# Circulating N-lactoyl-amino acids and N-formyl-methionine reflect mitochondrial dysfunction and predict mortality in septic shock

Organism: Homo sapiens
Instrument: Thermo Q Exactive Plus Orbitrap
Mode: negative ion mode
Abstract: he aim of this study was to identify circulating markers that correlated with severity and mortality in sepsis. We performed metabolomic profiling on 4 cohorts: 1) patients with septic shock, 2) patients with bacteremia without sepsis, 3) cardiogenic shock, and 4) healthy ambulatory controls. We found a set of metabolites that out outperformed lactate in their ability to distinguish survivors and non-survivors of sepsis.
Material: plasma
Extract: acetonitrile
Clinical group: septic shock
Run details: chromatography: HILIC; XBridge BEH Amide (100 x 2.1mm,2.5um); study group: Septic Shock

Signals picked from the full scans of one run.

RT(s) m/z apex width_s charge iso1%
370 387.274 2.1e5 9 - -
370 96.009 1.9e5 50 - -
370 236.016 1.9e5 15 - -
370 741.956 1.8e5 8 - -
370 123.998 1.5e5 10 - -
370 689.475 1.4e5 8 - -
370 215.010 1.3e5 47 - -
372 141.036 8.4e5 9 - -
372 142.996 7.5e5 39 - -
372 586.974 6.8e5 15 2 50
372 778.992 6.7e5 13 - -
372 751.482 4.6e5 7 - -
372 920.045 3.2e5 6 - -
372 113.993 3.0e5 34 - -
372 780.504 2.9e5 8 - -
372 73.002 2.6e5 11 - -
372 616.019 2.5e5 31 - -
372 950.928 2.4e5 11 - -
372 553.014 2.4e5 33 - -
372 763.463 2.1e5 13 2 97
372 354.016 1.7e5 8 - -
372 99.020 1.5e5 9 - -
372 117.259 1.4e5 31 - -
372 468.692 1.3e5 13 - -
372 71.156 8.7e4 13 - -
373 862.003 4.2e5 8 2 68
373 768.021 4.0e5 7 - -
373 639.956 3.9e5 10 - -
373 874.486 3.2e5 6 - -
373 727.020 3.2e5 6 - -
373 955.987 2.5e5 8 - -
373 770.977 2.5e5 11 - -
373 838.042 2.3e5 6 - -
373 897.508 2.1e5 32 - -
373 329.988 2.0e5 21 - -
373 802.953 2.0e5 20 - -
373 804.464 2.0e5 10 - -
373 821.505 1.8e5 6 - -
373 686.018 1.6e5 9 - -
373 91.030 1.6e5 13 - -
